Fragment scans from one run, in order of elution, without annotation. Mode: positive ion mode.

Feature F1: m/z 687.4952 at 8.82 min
strong (>30%): 214.1564 173.1528 115.1103 243.1759 272.1964 185.1335
medium (5-30%): 117.0894 301.2186 231.1955 81.0288 233.1752 174.1590 101.0945 175.1333 330.2411 272.6984 289.2385 116.1147 427.2994 487.3214 347.2787 685.5120 485.3542 371.2386 445.3109 447.2843 684.4647
weak (<5%): 291.2161 659.4874 215.1457 429.2740 369.2592 388.2808 272.7239

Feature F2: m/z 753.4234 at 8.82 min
strong (>30%): 669.4656 669.9678 670.4705
medium (5-30%): 670.9711

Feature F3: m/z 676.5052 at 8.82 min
strong (>30%): 117.0899 173.1533 115.1104 233.1751 175.1338
medium (5-30%): 291.2175 159.1341 349.2560 115.0733 174.1542 407.2986 674.5264 673.5067 118.0940 157.1212 203.1621 234.1752 231.1936 231.1565 232.1802 99.0782 101.0951 672.4780
weak (<5%): 145.1218 204.1560 674.4639 465.3330 289.2384 292.2080 633.3922 166.1279 347.2904 248.1605 673.8770 185.1546 251.1868

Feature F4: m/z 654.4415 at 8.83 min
strong (>30%): 173.1532 214.1547 115.1106 185.1339 243.1767 81.0290 117.0898 231.1951
medium (5-30%): 654.4404 272.1976 233.1746 175.1323 429.2832 101.0951 289.2378 371.2405 369.2614 543.3875 487.3238 301.2171 387.2735 347.2786 427.3025 311.2188 601.4254 174.1554 485.3461 445.3096 503.3564 561.3972 232.1931 559.3774 619.4344 99.0784 545.3689

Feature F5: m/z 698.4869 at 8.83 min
strong (>30%): 698.4871
weak (<5%): 696.0089 669.4679 669.9667 696.5168 670.4691 115.1117 173.1550 243.1747 670.9651 214.1573 185.1327 272.2118 175.1303 447.2936

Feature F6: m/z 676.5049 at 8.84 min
strong (>30%): 117.0892 115.1107 173.1531 175.1331 233.1743
medium (5-30%): 101.0940 291.2164 115.0743 231.1974 407.2981 349.2567 174.1558 99.0796 234.1774 118.0941 176.1316 203.1640 116.1140 673.5261 145.1208 232.1867 157.1221 166.1265 173.1200
weak (<5%): 100.0791 674.5273 524.3901 159.1363 261.2059 408.2970 251.1291 654.4033 292.2199 465.3426 132.9835 215.1631

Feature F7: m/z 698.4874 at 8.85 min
strong (>30%): 698.4876
weak (<5%): 696.0092 696.5132 173.1532 243.1759 214.1560 669.4632 669.9678 272.1953 301.2222 231.1954

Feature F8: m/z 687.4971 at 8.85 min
strong (>30%): 214.1557 173.1528 243.1766 115.1101 185.1337 117.0900 81.0292 231.1960
medium (5-30%): 272.1975 301.2185 175.1323 272.6975 429.2814 174.1550 101.0953 233.1754 601.4245 330.2390 371.2361 369.2660 445.3129 311.2192 561.3956 289.2376 487.3239 485.3458 427.3044 347.2777 543.3791 301.7193 359.2574 685.5279 313.1993
weak (<5%): 545.3726 387.2751 116.1158

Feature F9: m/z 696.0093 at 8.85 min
strong (>30%): 696.0110 243.1774 214.1553
medium (5-30%): 115.1118 272.1971 173.1530 669.4779 185.1333 301.2152 101.0941 231.1934 330.2451 543.3818 687.5031 688.0007 371.2366 669.4412

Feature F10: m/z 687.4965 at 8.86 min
strong (>30%): 214.1551 173.1534 115.1103 185.1341 243.1764 81.0290
medium (5-30%): 272.1965 117.0898 231.1950 301.2183 233.1747 272.6996 175.1326 289.2375 101.0941 371.2421 429.2810 174.1568 347.2781 487.3248 330.2390 301.7197 543.3866
weak (<5%): 116.1143 369.2605 232.1988 601.4284 311.2201 330.7409 99.0784 215.1574 485.3456 503.3582 427.3012 445.3146 115.0750

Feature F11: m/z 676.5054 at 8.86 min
strong (>30%): 117.0895 115.1104 173.1532 175.1324 233.1750
medium (5-30%): 174.1552 231.1965 101.0947 115.0745 291.2154 99.0791 349.2578 118.0928 176.1365 407.2970 116.1146
weak (<5%): 234.1775 157.1234 465.3406 159.1359 203.1626 232.1867 231.1595 87.0409 145.1219 292.2207 350.2632 466.3504 204.1548 408.3035

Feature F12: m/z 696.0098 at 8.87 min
strong (>30%): 696.0094 214.1554
medium (5-30%): 173.1544 243.1783 115.1108 272.2004 687.4941 231.1950 185.1339 301.2182 174.1573 687.9888 272.7011 563.3748 117.0912 359.2596 175.1324 693.5477 301.7269 330.2355 313.1979 81.0295

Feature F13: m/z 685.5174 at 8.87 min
strong (>30%): 214.1552 173.1531 115.1102 185.1342 243.1766 81.0285 272.1967 117.0899 231.1950
medium (5-30%): 301.2166 233.1751 101.0940 175.1326 487.3245 371.2392 289.2364 369.2613 429.2793 445.3121 311.2192 174.1566 272.6985 301.7210 427.3049 543.3859 387.2722 485.3423 503.3506 601.4291 347.2811 545.3675 330.2385 659.4757 159.1346 561.4026 116.1143

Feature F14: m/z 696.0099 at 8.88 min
strong (>30%): 696.0090
medium (5-30%): 173.1539 214.1559 243.1766 272.1961 301.2174 115.1113 185.1350 687.4981 272.6980 231.1967
weak (<5%): 117.0886 81.0288 687.9940 301.7180 101.0936 233.1748 688.4999 174.1556 289.2339 693.5214 175.1323

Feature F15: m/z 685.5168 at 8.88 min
strong (>30%): 214.1549 173.1533 115.1102 185.1340 243.1767 81.0291 272.1972 231.1951
medium (5-30%): 117.0894 301.2182 429.2815 233.1741 175.1320 371.2409 101.0946 289.2357 487.3229 272.7000 485.3469 369.2614 427.3016 174.1558 543.3872 330.2390 445.3135 311.2182 116.1129 387.2726 347.2807 159.1387 503.3520 232.1989 301.7211
weak (<5%): 545.3679 601.4251 561.3947

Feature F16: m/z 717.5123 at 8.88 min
strong (>30%): 173.1527 115.1092 214.1553 243.1771
medium (5-30%): 272.2006 117.0924 81.0273 301.2149 272.7031 231.1921 101.0936 687.9907 175.1305 116.1131 714.5377 99.0792 430.2820 330.2420 505.3535 715.5151 174.1543 139.0734 115.0722 206.1399 371.2495 445.3194 233.1746 87.0506 545.3742

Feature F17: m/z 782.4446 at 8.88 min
strong (>30%): 698.4875 698.9897 699.4897
medium (5-30%): 699.9947
weak (<5%): 700.4935 697.9857

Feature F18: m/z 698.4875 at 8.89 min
strong (>30%): 698.4875
weak (<5%): 696.0103 696.5111 173.1533 214.1553 243.1768 115.1101 272.1986 185.1335 231.1964 301.2175

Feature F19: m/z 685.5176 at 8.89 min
strong (>30%): 214.1549 173.1532 115.1106 185.1347 243.1758 81.0288
medium (5-30%): 272.1967 231.1956 117.0898 301.2176 233.1750 175.1332 429.2833 101.0941 371.2397 289.2363 369.2601 272.6998 330.2378 174.1564 485.3449 543.3867 487.3240 311.2192 445.3145 427.3026 601.4282 347.2788 503.3542 387.2705
weak (<5%): 255.1568 116.1135 545.3679 359.2578 301.7216 313.1985

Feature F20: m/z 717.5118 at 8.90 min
strong (>30%): 115.1105 173.1554 214.1568 243.1770
medium (5-30%): 272.1962 301.2167 185.1352 231.1942 117.0891 81.0289 233.1744 330.2383 101.0951 272.6979 330.7426 429.2843 688.0067 174.1595 175.1322 371.2447 369.2592 116.1104 301.7189 389.2477 679.4602 232.2021 159.1397

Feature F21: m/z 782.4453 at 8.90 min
strong (>30%): 698.4878 698.9888 699.4909
medium (5-30%): 699.9940
weak (<5%): 700.4970

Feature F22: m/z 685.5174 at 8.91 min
strong (>30%): 214.1552 173.1535 115.1104 185.1342 243.1765 81.0291 272.1974
medium (5-30%): 231.1952 117.0898 301.2181 429.2820 233.1746 371.2403 175.1322 289.2372 369.2617 101.0939 174.1569 487.3238 272.6985 311.2191 427.3024 445.3141 330.2401 543.3853 601.4283 387.2724 485.3452 347.2810 503.3564 659.4687 116.1138 561.3937
weak (<5%): 545.3676 232.1987 313.1987

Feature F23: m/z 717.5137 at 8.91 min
strong (>30%): 173.1540 115.1108 214.1545 243.1768 272.1962
medium (5-30%): 231.1958 301.2177 117.0898 185.1331 330.2382 233.1765 272.7018 175.1315 174.1554 289.2390 81.0304 101.0935 116.1141 269.7187 99.0775 687.4910 302.2113 301.7213 330.7424 688.0014 291.2202 371.2422 429.2816
weak (<5%): 359.2636 159.1392 369.2629 445.3132

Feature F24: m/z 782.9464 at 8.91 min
strong (>30%): 698.4882 698.9901 699.4899
medium (5-30%): 699.9908
weak (<5%): 700.4937

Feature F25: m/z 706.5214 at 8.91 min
strong (>30%): 173.1536 115.1109 117.0891 175.1322 233.1738
medium (5-30%): 291.2170 231.1969 465.3423 101.0952 349.2558 203.1627 407.2965 115.0733 704.9626 704.4828 99.0799 174.1428 116.1126 232.1796 704.9976 232.2030 173.1168 234.1834 703.1461 289.2389 466.3388 292.2177 118.0942
weak (<5%): 523.3904 209.0331 231.1583 261.2087 703.4930 176.1351 702.8087 365.1519

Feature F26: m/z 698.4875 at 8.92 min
strong (>30%): 698.4877
weak (<5%): 696.0095 696.5107 214.1559 243.1763 173.1528 272.1967 115.1106 301.2179 185.1344

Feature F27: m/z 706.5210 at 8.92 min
strong (>30%): 173.1527 117.0892 115.1104 175.1331 233.1735
medium (5-30%): 231.1964 291.2188 174.1530 349.2613 203.1654 704.4713 704.9678 261.2063 289.2406 407.3001 116.1127 232.1915 176.1358 101.0949 159.1360 465.3458 118.0962 115.0766 702.8055
weak (<5%): 350.2635 466.3433 493.8695 99.0753 599.4371 234.1736 524.3843 697.5079 408.2981 703.4969 145.1161 177.1438

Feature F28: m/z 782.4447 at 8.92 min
strong (>30%): 698.4871 698.9887 699.4895
medium (5-30%): 699.9920
weak (<5%): 700.4923

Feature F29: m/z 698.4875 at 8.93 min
strong (>30%): 698.4878
weak (<5%): 696.0100 696.5101 214.1555 243.1766 173.1536 115.1110 272.1968 301.2190 185.1337

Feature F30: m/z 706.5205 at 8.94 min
strong (>30%): 173.1530 117.0905 115.1101 175.1325 233.1758
medium (5-30%): 291.2158 231.1948 101.0936 349.2567 232.1873 174.1466 704.4645 99.0796 176.1362 523.3824 407.2973 465.3409 115.0733 704.9806 203.1631 234.1819 698.4854 247.0436 350.2582 289.2349 261.2012
weak (<5%): 292.2254 581.4255 639.4860 290.2289 466.3494 251.1884 702.8140 157.9614 166.1268 703.1427

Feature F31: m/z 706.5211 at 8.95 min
strong (>30%): 173.1532 117.0897 115.1104 175.1328 233.1748
medium (5-30%): 231.1938 291.2153 115.0742 704.4634 349.2612 174.1451 116.1139 203.1637 101.0939 465.3465 261.2052 99.0796 232.1840 234.1771 176.1369 407.3000 523.3871 704.9685 118.0935 581.4268 157.1214
weak (<5%): 204.1525 289.2378 159.1369 173.1042 290.2390 350.2634 231.1591 347.2777 367.2667 319.2545

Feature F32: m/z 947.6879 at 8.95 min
strong (>30%): 698.9870 698.4861 175.1333 699.4858
medium (5-30%): 117.0883 947.6948 233.1725 349.2584 465.3275 116.8854 523.3928 291.2190 697.1001 115.0804 697.9897 698.5696 930.8682 697.4869 132.9827 945.3793 699.9453 233.1429 344.8977 809.4165 120.0428 160.1432 779.4279 189.0892 407.3039 698.6219 938.8235 265.0584 668.9654 698.2606 699.9825 759.9383

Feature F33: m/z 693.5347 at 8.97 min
strong (>30%): 173.1531 115.1108 214.1557 243.1757 272.1959 185.1346
medium (5-30%): 231.1966 687.4958 81.0286 301.2176 117.0894 330.2394 690.4990 679.4586 233.1739 691.0010 272.6978 289.2343 543.3898 688.0007 447.2926 563.3812

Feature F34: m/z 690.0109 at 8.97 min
strong (>30%): 214.1553 173.1534 185.1341 115.1104 243.1765 81.0290
medium (5-30%): 272.1970 231.1957 117.0898 301.2182 429.2824 371.2413 233.1747 101.0947 369.2607 174.1568 272.6991 487.3249 289.2369 485.3433 543.3871 175.1326 311.2194 601.4276 387.2720 330.2391 445.3128 427.3026 255.1572
weak (<5%): 116.1141 347.2800 545.3662 503.3559 232.1997 561.3967 659.4691

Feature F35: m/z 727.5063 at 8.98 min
strong (>30%): 727.5097 698.4896 698.9892 699.4947
medium (5-30%): 699.9993 725.0261 725.5415 173.1552 115.1107 214.1524
weak (<5%): 429.2787 87.0544 101.0911 209.1253 699.6196 81.0267 101.0694 116.1148 205.1369 723.5935 478.8518 110.0661 417.7870 670.4856 100.1234 642.4726 117.0912 231.1962 301.2402 634.6979 653.9125

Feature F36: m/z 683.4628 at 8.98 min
strong (>30%): 173.1532 214.1554 115.1104 185.1339 243.1756 81.0289
medium (5-30%): 231.1956 117.0897 272.1985 301.2189 233.1745 429.2823 175.1318 289.2374 371.2410 101.0940 369.2614 174.1561 487.3256 683.4619 387.2708 427.3016 543.3850 311.2211 347.2772 445.3108 485.3439 330.2387 601.4294
weak (<5%): 159.1376 272.6974 503.3553 561.3965 677.4814 269.7190 298.7382

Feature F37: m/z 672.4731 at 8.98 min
strong (>30%): 117.0897 115.1106 175.1325 173.1534 233.1744
medium (5-30%): 291.2173 669.9673 115.0741 669.4634 101.0944 99.0791 231.1960 670.4694 349.2595 118.0919 176.1364
weak (<5%): 203.1646 407.2997 174.1442 87.0417 159.1391 234.1819 523.3861 465.3424 157.1207 231.1594 116.1139 137.1063 108.0847

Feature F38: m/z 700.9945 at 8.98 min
strong (>30%): 698.4879 698.9895 699.4909

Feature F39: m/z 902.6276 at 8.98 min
strong (>30%): 902.6269 698.9915 698.4841
medium (5-30%): 699.9891 699.4905 697.4799 900.6562 900.1551 683.9733 899.6439 349.2037 135.1114 697.9700 157.1234 896.5853 226.1754
weak (<5%): 758.4274 632.9587 803.9123 829.9227 651.4469 735.9946 108.0796 161.0024 708.9806 795.5146 900.0519 275.1269 685.4999 843.8896 197.1457 435.1425 535.2164 855.3313 299.1469 650.9698

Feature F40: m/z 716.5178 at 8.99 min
strong (>30%): 173.1530 115.1104 214.1549 243.1759 272.1975 231.1947
medium (5-30%): 117.0893 301.2173 185.1340 101.0952 175.1309 233.1735 81.0276 289.2364 301.7187 272.7006 330.2408 359.2607 273.1903 330.7417 687.4924 116.1142 215.1546 244.1781 687.9960 174.1560 543.3838 159.1377 232.1996 291.2172
weak (<5%): 359.7639 485.3467 429.2763 601.4255
